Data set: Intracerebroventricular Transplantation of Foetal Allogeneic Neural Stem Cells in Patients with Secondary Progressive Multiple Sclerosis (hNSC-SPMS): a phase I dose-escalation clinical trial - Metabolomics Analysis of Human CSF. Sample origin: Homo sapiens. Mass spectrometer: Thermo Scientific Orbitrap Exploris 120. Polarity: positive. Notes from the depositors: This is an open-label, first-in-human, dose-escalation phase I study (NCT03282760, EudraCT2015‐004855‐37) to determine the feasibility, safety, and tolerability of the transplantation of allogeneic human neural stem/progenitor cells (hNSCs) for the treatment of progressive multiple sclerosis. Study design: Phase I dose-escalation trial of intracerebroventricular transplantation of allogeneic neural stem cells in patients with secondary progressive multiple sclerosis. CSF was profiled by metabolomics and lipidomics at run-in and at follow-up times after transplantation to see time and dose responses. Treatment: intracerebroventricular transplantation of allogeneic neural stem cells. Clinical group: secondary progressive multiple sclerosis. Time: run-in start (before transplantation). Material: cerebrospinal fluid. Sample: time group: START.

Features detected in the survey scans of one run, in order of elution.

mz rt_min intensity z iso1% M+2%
928.2682 2.23 4.1e5 1 34 -
87.0918 2.23 2.0e5 - - -
709.1476 2.23 1.3e5 - - -
705.1937 2.23 8.5e4 1 56 31
153.1135 2.23 8.3e4 - - -
669.1564 2.23 6.0e4 - - -
952.3038 2.23 5.8e4 - - -
95.0605 2.23 5.3e4 - - -
371.2770 2.23 4.7e4 - - -
954.3019 2.23 4.2e4 1 68 -
329.2687 2.24 1.4e5 - - -
435.1780 2.24 1.1e5 - - -
411.2717 2.24 6.4e4 - - -
183.1743 2.24 4.9e4 - - -
212.2009 2.24 3.8e5 - - -
451.2093 2.24 2.7e5 1 27 -
369.2612 2.24 2.2e5 1 25 -
353.2299 2.24 1.6e5 - - -
99.0138 2.24 1.1e5 - - -
429.2272 2.24 6.5e4 - - -
503.0872 2.24 4.4e4 - - -
407.1830 2.25 6.7e5 - - -
109.0226 2.25 2.9e5 - - -
118.5278 2.25 1.3e5 - - -
68.9935 2.25 4.9e4 - - -
264.0353 2.25 4.4e4 - - -
281.1384 2.25 2.3e5 - - -
90.0085 2.25 8.2e4 - - -
243.0838 2.25 7.2e4 - - -
935.2216 2.25 6.8e4 1 46 -
235.1329 2.25 1.8e5 - - -
505.0870 2.25 1.5e5 1 35 21
113.0711 2.26 4.3e5 - - -
257.1148 2.26 4.2e5 - - -
124.0871 2.26 2.6e5 - - -
83.0605 2.26 1.9e5 - - -
300.0782 2.26 9.3e4 - - -
810.5996 2.26 8.9e4 1 37 -
183.9856 2.26 6.3e4 - - -
493.0427 2.26 5.1e4 - - -
833.6513 2.26 4.3e4 1 53 -
525.1621 2.26 4.2e4 - - -
201.9910 2.26 3.7e4 - - -
299.0794 2.26 6.8e5 - - -
299.0618 2.26 6.0e5 - - -
135.0030 2.26 3.7e5 - - -
281.0511 2.26 3.0e5 - - -
159.9692 2.26 2.4e5 - - -
338.0738 2.26 2.2e5 - - -
322.0778 2.26 2.1e5 - - -
315.0931 2.26 1.8e5 - - -
180.9898 2.26 1.7e5 - - -
369.0123 2.26 1.7e5 - - -
339.0719 2.26 1.6e5 - - -
87.0918 2.26 1.5e5 - - -
390.9944 2.26 1.4e5 1 27 -
332.1197 2.26 1.4e5 - - -
140.0683 2.26 1.2e5 - - -
264.0903 2.26 1.1e5 - - -
300.0609 2.26 1.0e5 - - -
181.9883 2.26 9.4e4 - - -
338.1088 2.26 9.2e4 - - -
186.9810 2.26 8.9e4 - - -
288.2534 2.26 8.8e4 - - -
410.0155 2.26 7.7e4 - - -
301.0586 2.26 6.9e4 - - -
138.9954 2.26 6.9e4 - - -
410.0390 2.26 6.8e4 - - -
207.0322 2.26 6.6e4 - - -
458.9818 2.26 6.6e4 - - -
282.0504 2.26 6.4e4 - - -
172.9563 2.26 5.4e4 - - -
139.9633 2.26 4.5e4 - - -
367.2455 2.27 7.0e5 1 21 -
170.0964 2.27 2.2e5 - - -
179.1542 2.27 1.5e5 - - -
327.2531 2.27 1.5e5 1 16 -
329.2299 2.27 1.4e5 - - -
373.2562 2.27 8.0e4 - - -
345.2636 2.27 4.0e4 - - -
362.2901 2.27 3.9e4 - - -
433.0473 2.27 1.2e5 - - -
307.1880 2.27 1.1e5 - - -
180.0807 2.27 6.6e4 - - -
249.1823 2.27 5.2e4 - - -
252.1200 2.27 4.2e4 - - -
347.1829 2.27 4.0e4 - - -
130.5334 2.28 1.9e5 - - -
205.0171 2.28 1.2e5 - - -
415.0367 2.28 7.7e4 1 35 -
237.1849 2.28 5.9e4 - - -
361.2326 2.28 5.1e5 - - -
429.2201 2.28 2.6e5 - - -
299.2581 2.28 2.5e5 - - -
277.1774 2.28 1.5e5 1 20 -
281.2475 2.28 1.3e5 - - -
497.2078 2.28 1.3e5 - - -
641.0675 2.28 7.8e4 - - -
339.2506 2.28 5.9e4 - - -
636.1124 2.28 5.8e4 - - -
534.9802 2.28 5.5e4 - - -
132.5313 2.28 5.5e4 - - -
264.0353 2.29 5.7e5 2 29 -
391.0912 2.29 4.9e5 1 26 16
113.0711 2.29 2.7e5 - - -
284.5486 2.29 2.7e5 - - -
124.0870 2.29 2.3e5 - - -
435.0550 2.29 2.2e5 - - -
481.0607 2.29 2.1e5 1 23 -
585.0722 2.29 1.7e5 - - -
83.0605 2.29 1.6e5 - - -
512.9980 2.29 1.1e5 - - -
845.1130 2.29 8.5e4 1 65 55
745.1542 2.29 8.1e4 - - -
265.0335 2.29 8.0e4 - - -
782.5680 2.29 7.2e4 - - -
80.9479 2.29 6.3e4 - - -
113.0169 2.29 6.0e4 - - -
554.0246 2.29 5.1e4 - - -
842.1559 2.29 4.5e4 1 54 -
100.5102 2.29 4.5e4 - - -
495.0220 2.29 4.5e4 - - -
558.1348 2.29 5.5e5 - - -
323.1230 2.29 2.4e5 - - -
523.0977 2.29 2.3e5 1 38 -
195.1016 2.29 2.1e5 - - -
199.1693 2.29 1.0e5 - - -
111.1170 2.29 5.0e4 - - -
167.0703 2.29 4.5e4 - - -
209.1536 2.29 4.9e5 - - -
299.0618 2.29 2.7e5 - - -
182.0092 2.29 2.3e5 - - -
555.0795 2.29 1.7e5 - - -
90.0084 2.29 6.3e4 - - -
281.1385 2.29 5.9e4 - - -
357.0492 2.29 4.9e4 - - -
402.3579 2.29 4.1e4 - - -
928.2678 2.30 4.0e5 1 31 -
225.0429 2.30 1.6e5 - - -
852.2297 2.30 7.6e4 - - -
853.2303 2.30 7.1e4 1 68 38
503.0658 2.30 6.6e4 - - -
840.1576 2.30 6.2e4 - - -
356.0689 2.30 5.9e4 - - -
373.0806 2.30 5.7e4 - - -
841.1573 2.30 5.7e4 - - -
163.9905 2.30 5.0e4 - - -
357.0668 2.30 4.7e4 - - -
365.1934 2.30 4.1e4 - - -
211.1692 2.30 3.8e4 - - -
315.0931 2.30 3.5e5 - - -
509.0740 2.30 3.2e5 1 32 23
355.0700 2.30 2.5e5 - - -
304.8943 2.30 1.9e5 - - -
260.0182 2.30 9.7e4 - - -
519.0295 2.30 5.1e4 - - -
276.1594 2.31 6.0e5 - - -
347.1829 2.31 3.0e5 - - -
325.2010 2.31 2.1e5 - - -
934.2230 2.31 1.8e5 - - -
857.1856 2.31 1.1e5 1 78 76
691.0444 2.31 1.1e5 - - -
618.1015 2.31 1.1e5 - - -
110.5188 2.31 6.8e4 - - -
468.0843 2.31 4.4e4 - - -
280.5314 2.31 4.3e4 - - -
473.0400 2.31 2.0e5 1 44 24
451.0579 2.31 1.5e5 1 28 -
152.9949 2.32 4.4e4 - - -
948.1984 2.32 4.1e4 1 53 -
485.1128 2.32 4.4e5 1 26 -
427.0887 2.32 1.0e5 - - -
945.2000 2.32 9.1e4 1 78 -
480.1573 2.32 8.8e4 - - -
372.8818 2.32 8.7e4 - - -
440.8693 2.32 7.3e4 - - -
915.1959 2.32 5.4e4 - - -
357.0493 2.33 3.0e5 - - -
327.2143 2.33 1.7e5 1 19 -
358.0482 2.33 6.3e4 - - -
359.0461 2.33 5.3e4 - - -
90.0083 2.33 5.2e4 - - -
359.0286 2.33 4.1e4 - - -
429.0888 2.33 6.4e5 1 25 20
407.1830 2.33 4.4e5 1 23 -
455.1598 2.33 1.3e5 - - -
555.0795 2.33 7.6e4 - - -
179.0927 2.33 5.9e4 - - -
124.0871 2.34 3.1e5 1 6 -
251.1279 2.34 1.5e5 - - -
140.0819 2.34 1.0e5 - - -
332.3313 2.34 1.0e5 - - -
509.0739 2.34 8.9e4 - - -
155.1291 2.34 4.0e4 - - -
85.0761 2.34 3.9e5 - - -
113.0711 2.34 3.3e5 - - -
449.1639 2.34 3.0e5 1 19 -
83.0605 2.34 1.9e5 - - -
171.0950 2.34 1.6e5 - - -
128.1184 2.34 1.3e5 - - -
